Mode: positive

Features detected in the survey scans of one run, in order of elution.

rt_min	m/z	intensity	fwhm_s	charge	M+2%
15.87	162.905	1.2e1	4	-	-
15.88	664.666	7.8e1	8	-	-
15.88	526.530	7.7e1	14	-	-
15.88	617.578	5.8e1	21	-	-
15.88	569.581	5.7e1	16	-	-
15.88	506.467	5.6e1	4	-	-
15.88	572.522	5.5e1	7	-	-
15.88	702.680	3.7e1	7	-	-
15.88	645.610	3.7e1	6	-	-
15.88	629.582	3.6e1	5	-	-
15.88	744.720	2.6e1	8	-	-
15.88	443.344	2.5e1	6	-	-
15.88	559.490	2.0e1	5	-	-
15.88	575.416	1.3e1	3	-	-
15.89	676.669	6.7e1	38	-	-
15.89	112.517	3.1e1	4	-	-
15.90	609.609	6.2e1	14	-	-
15.90	498.501	5.4e1	12	-	-
15.90	506.476	4.9e1	4	-	-
15.90	484.487	4.5e1	7	-	-
15.90	485.350	3.4e1	7	-	-
15.90	499.497	2.6e1	6	-	-
15.90	497.492	2.4e1	6	-	-
15.90	732.729	2.2e1	5	-	-
15.90	438.398	1.4e1	5	-	-
15.91	609.617	5.3e1	6	-	-
15.91	492.448	2.9e1	8	-	-
15.91	545.476	2.2e1	5	-	-
15.91	101.506	2.0e1	11	-	-
15.91	644.603	6.9e1	15	1	-
15.91	556.569	5.2e1	7	-	-
15.91	558.502	4.9e1	6	-	-
15.91	542.560	4.6e1	9	-	-
15.91	265.961	3.5e1	7	-	-
15.91	668.599	3.5e1	8	-	-
15.91	687.667	2.5e1	4	-	-
15.91	715.685	2.5e1	5	-	-
15.92	600.547	6.4e1	9	1	-
15.92	537.517	6.1e1	6	-	-
15.92	702.689	4.1e1	4	-	-
15.92	509.492	3.4e1	10	-	-
15.92	487.359	2.7e1	7	-	-
15.92	655.600	2.6e1	8	-	-
15.92	442.326	2.1e1	4	-	-
15.92	421.339	1.7e1	4	-	-
15.93	553.551	6.9e1	11	-	-
15.93	586.531	5.2e1	4	-	-
15.93	663.668	4.5e1	3	-	-
15.93	684.632	3.4e1	9	-	-
15.93	384.334	2.6e1	4	-	-
15.93	129.987	2.1e1	9	-	-
15.93	543.571	1.8e1	3	-	-
15.93	488.416	1.7e1	2	-	-
15.94	638.648	7.6e1	8	-	-
15.94	570.582	4.6e1	4	-	-
15.94	651.643	4.5e1	4	-	-
15.94	573.518	3.1e1	5	-	-
15.94	100.010	3.0e1	6	-	-
15.94	507.468	2.6e1	4	-	-
15.94	478.442	1.8e1	5	-	-
15.95	605.580	7.8e1	22	-	-
15.95	633.608	6.5e1	9	-	-
15.95	523.499	4.8e1	11	-	-
15.95	629.577	4.4e1	9	-	-
15.95	625.640	4.1e1	6	-	-
15.95	146.983	3.9e1	17	-	-
15.95	500.517	3.0e1	10	-	-
15.95	521.479	2.6e1	4	-	-
15.95	728.688	2.4e1	5	-	-
15.96	614.556	7.3e1	18	-	-
15.96	546.502	6.1e1	24	-	-
15.96	670.625	4.9e1	25	-	-
15.96	561.510	4.5e1	9	-	-
15.97	581.587	6.2e1	4	-	-
15.97	441.318	5.6e1	8	-	-
15.97	688.672	5.5e1	9	-	-
15.97	635.620	5.5e1	10	-	-
15.97	555.574	4.3e1	4	-	-
15.97	141.983	4.1e1	4	-	-
15.97	691.671	3.7e1	4	-	-
15.97	500.511	2.9e1	4	-	-
15.97	468.464	2.5e1	6	-	-
15.97	456.452	2.0e1	6	-	-
15.97	571.475	1.6e1	4	-	-
15.97	510.496	7.6e1	6	-	-
15.97	338.344	6.4e1	16	-	-
15.97	591.571	6.1e1	5	-	-
15.97	615.568	3.5e1	4	-	-
15.97	714.683	3.1e1	18	-	-
15.97	470.459	2.9e1	4	-	-
15.97	472.485	2.2e1	5	-	-
15.97	685.655	2.0e1	5	-	-
15.98	383.301	4.5e1	5	-	-
15.98	704.709	4.0e1	4	1	-
15.98	587.539	3.9e1	6	-	-
15.98	689.684	3.8e1	7	-	-
15.99	690.677	5.6e1	10	-	-
15.99	649.640	4.9e1	6	-	-
15.99	681.688	2.9e1	7	-	-
15.99	701.681	2.6e1	4	-	-
15.99	490.430	2.2e1	4	-	-
16.00	660.632	7.4e1	12	-	-
16.00	565.546	7.3e1	15	-	-
16.00	508.482	6.9e1	23	-	-
16.00	577.556	6.7e1	5	-	-
16.00	732.716	3.0e1	4	-	-
16.00	724.697	2.3e1	5	-	-
16.00	713.669	2.1e1	8	-	-
16.00	556.467	1.8e1	5	-	-
16.00	571.488	1.8e1	4	-	-
16.01	609.605	5.7e1	5	-	-
16.01	666.679	5.3e1	5	-	-
16.01	615.562	3.8e1	7	-	-
16.01	639.650	3.6e1	4	-	-
16.01	521.487	3.5e1	9	-	-
16.01	499.510	3.0e1	3	-	-
16.02	680.664	5.9e1	4	-	-
16.02	397.293	5.6e1	3	-	-
16.02	484.487	4.1e1	6	-	-
16.02	547.489	3.7e1	5	-	-
16.02	533.486	3.3e1	3	-	-
16.02	627.556	2.7e1	4	-	-
16.02	464.428	2.2e1	5	-	-
16.02	766.722	1.2e1	7	-	-
16.02	551.534	6.9e1	4	-	-
16.02	560.515	6.5e1	13	-	-
16.02	520.486	6.1e1	10	-	-
16.02	563.529	5.9e1	9	-	-
16.02	628.574	5.7e1	7	-	-
16.02	702.680	5.2e1	14	-	-
16.02	631.582	4.7e1	6	-	-
16.02	141.980	3.9e1	5	-	-
16.02	691.688	3.5e1	7	-	-
16.02	545.477	3.1e1	7	-	-
16.02	136.019	1.8e1	6	-	-
16.02	313.240	1.8e1	5	-	-
16.02	186.144	1.6e1	7	-	-
16.03	607.601	6.7e1	6	-	-
16.03	498.503	5.8e1	10	-	-
16.03	675.662	4.0e1	11	-	-
16.03	700.677	3.7e1	3	-	-
16.03	186.979	3.2e1	6	-	-
16.03	443.332	2.9e1	5	-	-
16.03	495.465	2.4e1	3	-	-
16.03	490.441	1.9e1	3	-	-
16.03	663.456	1.7e1	4	-	-
16.03	702.857	1.6e1	6	-	-
16.03	243.884	1.6e1	4	-	-
16.04	644.609	7.5e1	8	-	-
16.04	573.510	3.1e1	6	-	-
16.04	362.921	2.6e1	9	-	-
16.04	559.492	2.4e1	6	-	-
16.04	102.087	1.7e1	5	-	-
16.04	170.093	1.4e1	5	-	-
16.05	676.661	6.8e1	4	-	-
16.05	577.547	6.6e1	4	-	-
16.05	692.698	5.8e1	5	-	-
16.05	649.645	5.3e1	6	-	-
16.05	643.596	3.5e1	14	-	-
16.05	677.680	3.4e1	5	-	-
16.05	511.504	2.8e1	10	-	-
16.05	456.459	2.1e1	3	-	-
16.05	724.663	2.1e1	4	-	-
16.05	507.469	2.0e1	5	-	-
16.05	355.275	1.6e1	5	-	-
16.06	541.550	4.2e1	9	-	-
16.06	528.542	4.2e1	14	-	-
16.06	706.718	3.9e1	11	-	-
16.06	718.720	3.5e1	7	-	-
16.06	744.724	2.4e1	8	-	-
16.06	613.518	2.4e1	5	-	-
16.06	113.015	2.1e1	16	-	-
16.07	674.661	6.5e1	9	-	-
16.07	688.661	5.5e1	12	-	-
16.07	700.663	4.3e1	7	-	-
16.07	146.980	4.0e1	3	-	-
16.07	532.476	4.0e1	3	-	-
16.07	518.473	3.8e1	5	-	-
16.07	140.994	3.5e1	13	-	-
16.07	468.455	3.3e1	4	-	-
16.07	669.609	2.1e1	3	-	-
16.07	149.931	1.6e1	8	-	-
16.08	638.648	7.8e1	11	-	-
16.08	567.565	7.4e1	11	-	-
16.08	591.565	6.7e1	6	-	-
16.08	496.477	6.0e1	6	-	-
16.08	184.985	5.9e1	17	-	-
16.08	692.709	5.3e1	5	-	-
16.08	572.513	5.2e1	10	-	-
16.08	537.514	4.9e1	11	-	-
16.08	492.456	3.7e1	6	-	-
16.08	397.285	3.0e1	6	-	-
16.08	728.693	3.0e1	3	-	-
16.08	641.571	2.5e1	4	-	-
16.08	182.959	2.4e1	4	-	-
16.08	498.888	2.1e1	3	-	-
16.08	676.677	6.6e1	4	-	-
16.08	589.546	5.2e1	23	-	-
16.08	506.478	4.8e1	9	-	-
16.08	525.515	4.6e1	6	-	-
16.08	535.501	3.9e1	11	-	-
16.08	570.593	3.8e1	4	-	-
16.08	499.506	2.4e1	7	-	-
16.08	478.442	1.9e1	2	-	-
16.08	466.442	1.8e1	5	-	-
16.09	496.489	5.6e1	5	-	-
16.09	441.320	2.5e1	3	-	-
16.09	566.877	2.2e1	5	-	-
16.09	747.740	2.0e1	4	-	-
16.09	493.452	1.9e1	7	-	-
16.09	365.104	1.4e1	3	-	-
16.10	553.554	6.4e1	7	-	-
16.10	539.532	6.3e1	6	-	-
16.10	635.636	5.9e1	5	-	-
16.10	611.615	4.2e1	3	-	-
16.10	659.633	3.4e1	3	-	-
16.10	673.632	3.1e1	6	-	-
16.10	514.529	2.9e1	8	-	-
16.10	685.640	2.2e1	4	-	-
16.10	493.461	1.9e1	8	-	-
16.11	520.477	5.5e1	2	-	-
16.11	661.638	4.2e1	6	-	-
16.11	472.483	2.3e1	5	-	-
16.11	142.992	1.9e1	6	-	-
16.11	713.689	1.3e1	5	-	-
16.12	595.586	7.1e1	5	-	-
16.12	678.688	6.6e1	17	-	-
16.12	482.464	3.9e1	12	-	-
16.12	657.610	3.5e1	4	-	-
16.13	498.497	5.6e1	8	-	-
16.13	645.605	4.9e1	10	-	-
16.13	691.678	3.5e1	5	-	-
16.13	500.513	3.2e1	8	-	-
16.13	472.492	2.2e1	6	-	-
16.13	634.868	2.0e1	4	-	-
16.13	756.717	1.8e1	8	-	-
16.13	105.954	1.5e1	5	-	-
16.13	265.963	4.3e1	12	-	-
16.13	513.516	2.7e1	9	-	-
16.13	529.542	1.9e1	4	-	-
16.13	569.460	1.8e1	4	-	-
16.14	553.546	6.9e1	12	-	-
16.14	569.577	5.7e1	9	-	-
16.14	551.528	5.5e1	5	-	-
16.14	369.293	1.5e1	5	-	-
16.15	563.539	5.4e1	4	-	-
16.15	586.532	5.2e1	7	-	-
16.15	494.463	4.5e1	9	-	-
16.15	615.551	4.1e1	5	-	-
16.15	549.511	4.1e1	9	-	-
16.15	726.692	2.5e1	6	-	-
16.15	483.474	1.9e1	10	-	-
16.15	505.456	1.7e1	4	-	-
16.16	676.663	6.7e1	6	-	-
16.16	687.655	3.4e1	8	-	-
16.16	712.676	3.3e1	3	-	-
16.16	587.528	3.3e1	5	-	-
16.16	699.647	2.5e1	8	-	-
16.17	642.602	5.8e1	12	-	-
16.17	603.561	5.8e1	23	-	-
16.17	631.595	5.6e1	10	-	-
16.17	704.692	5.0e1	12	-	-
16.17	129.989	2.6e1	16	-	-
16.17	145.957	2.4e1	4	-	-
16.17	478.444	2.2e1	10	-	-
16.17	452.417	1.8e1	4	-	-
16.18	621.616	6.8e1	9	-	-
16.18	623.624	6.8e1	18	-	-
16.18	600.553	6.2e1	6	-	-
16.18	539.529	5.7e1	7	-	-
16.18	570.590	4.1e1	5	-	-
16.18	533.487	2.8e1	8	-	-
16.18	754.729	1.6e1	3	-	-
16.19	494.470	4.8e1	4	-	-
16.19	506.470	4.2e1	9	-	-
16.19	561.517	4.2e1	4	-	-
16.19	665.667	4.2e1	7	-	-
16.19	689.679	3.2e1	4	-	-
16.19	492.455	3.0e1	5	-	-
16.19	720.737	2.7e1	7	-	-
16.19	577.548	5.8e1	4	-	-
16.19	496.484	5.5e1	5	-	-
16.19	484.494	4.6e1	6	-	-
16.19	700.676	3.9e1	3	-	-
16.19	521.483	3.0e1	7	-	-
16.19	543.554	2.6e1	5	-	-
16.19	115.089	1.8e1	6	-	-
16.19	456.468	1.4e1	5	-	-
16.20	652.675	5.7e1	4	-	-
16.20	558.495	4.5e1	9	-	-
16.20	525.515	4.4e1	6	-	-
16.20	698.668	3.6e1	5	-	-
16.20	685.443	2.4e1	4	-	-
16.20	543.446	1.8e1	6	-	-
16.20	170.096	1.5e1	5	-	-
16.21	158.963	5.9e1	5	-	-
16.21	508.488	5.7e1	6	-	-
16.21	688.676	5.3e1	8	-	-
16.21	691.678	3.4e1	4	-	-
16.21	671.623	3.3e1	6	-	-
16.21	519.466	2.6e1	8	-	-
16.22	614.564	6.6e1	11	-	-
16.22	686.659	4.5e1	10	-	-
16.22	533.481	3.0e1	3	-	-
16.22	758.724	1.7e1	5	-	-
16.22	105.953	1.3e1	7	-	-
16.23	600.540	6.3e1	9	-	-
16.23	583.593	5.2e1	20	-	-
16.23	702.686	4.0e1	4	-	-
16.23	720.723	3.6e1	5	-	-
16.23	103.957	3.3e1	25	-	-
16.23	486.496	3.1e1	8	-	-
16.23	500.513	2.9e1	21	-	-
16.23	421.331	1.9e1	9	-	-
16.23	507.476	1.8e1	4	-	-
16.24	586.533	5.7e1	9	-	-
16.24	704.702	4.4e1	10	-	-
16.24	670.634	4.4e1	8	-	-
16.24	484.483	4.1e1	9	-	-
16.24	675.655	3.9e1	6	-	-
16.24	480.445	3.8e1	7	-	-
16.24	559.507	3.3e1	8	-	-
16.24	638.644	7.7e1	3	-	-
16.24	573.515	3.1e1	13	-	-
16.24	571.489	3.1e1	11	-	-
16.24	452.422	2.7e1	5	-	-
16.24	514.536	2.7e1	7	-	-
16.24	102.087	2.3e1	8	-	-
16.24	483.466	2.1e1	3	-	-
16.25	628.573	6.3e1	23	-	-
16.25	430.913	5.2e1	4	-	-
16.25	643.591	4.7e1	11	-	-
16.25	575.529	4.6e1	6	-	-
16.25	703.661	3.5e1	4	-	-
16.25	529.415	2.1e1	6	-	-
16.25	493.466	1.8e1	3	-	-
16.26	614.553	5.5e1	7	-	-
16.26	686.646	5.0e1	4	-	-
16.26	597.603	4.8e1	4	-	-
16.26	523.498	4.5e1	8	-	-
16.26	532.484	4.3e1	6	-	-
16.26	525.510	4.2e1	5	-	-
16.26	679.685	3.3e1	4	-	-
16.26	721.736	2.2e1	6	-	-
16.26	722.756	1.8e1	4	-	-
16.27	567.569	6.2e1	4	-	-
16.27	637.640	5.4e1	11	-	-
16.27	535.497	3.6e1	7	-	-
16.27	698.653	3.3e1	10	-	-
16.27	675.664	2.8e1	4	-	-
16.27	731.730	1.9e1	3	-	-
16.28	652.660	7.1e1	11	-	-
16.28	577.545	6.4e1	9	-	-
16.28	649.632	6.1e1	11	-	-
16.28	498.499	5.5e1	8	-	-
16.28	570.581	4.8e1	4	-	-
16.28	657.613	4.3e1	6	-	-
16.28	640.573	3.6e1	5	-	-
16.28	434.321	2.9e1	6	-	-
16.28	701.688	2.1e1	13	-	-
16.28	758.749	2.0e1	4	-	-
16.29	676.667	7.6e1	7	-	-
16.29	512.516	7.0e1	15	-	-
16.29	621.611	6.3e1	9	-	-
16.29	670.622	5.0e1	11	-	-
16.29	665.658	4.8e1	5	-	-
16.29	663.652	4.4e1	7	-	-
16.29	482.472	4.1e1	6	-	-
16.29	434.329	3.1e1	3	-	-
16.29	712.671	2.9e1	5	-	-
16.29	557.462	2.6e1	3	-	-
16.29	518.345	1.6e1	5	-	-
16.30	579.563	7.6e1	8	-	-
16.30	591.559	7.3e1	14	-	-
16.30	658.624	7.1e1	19	-	-
16.30	265.962	5.4e1	6	-	-
16.30	507.470	2.8e1	7	-	-
16.30	756.731	1.9e1	5	-	-
16.30	457.321	1.9e1	4	-	-
16.30	555.565	4.4e1	4	-	-
16.30	532.473	4.4e1	4	-	-
16.30	129.987	3.2e1	8	-	-
16.30	679.695	3.2e1	5	-	-
16.30	498.893	1.8e1	4	-	-
16.30	613.669	1.7e1	3	-	-
16.30	583.476	1.4e1	7	-	-
16.31	660.648	7.4e1	4	-	-
16.31	607.592	7.2e1	19	-	-
16.31	508.493	5.5e1	4	-	-
16.31	146.982	5.0e1	19	-	-
16.31	732.739	3.0e1	4	-	-
16.31	545.472	2.7e1	7	-	-
16.31	687.665	2.4e1	4	-	-
16.32	692.704	5.3e1	8	-	-
16.32	645.608	4.6e1	6	-	-
16.32	140.998	3.1e1	17	-	-
16.32	696.629	2.9e1	4	-	-
16.32	456.453	1.6e1	7	-	-
16.33	143.960	4.7e1	12	-	-
16.33	706.702	3.7e1	5	-	-
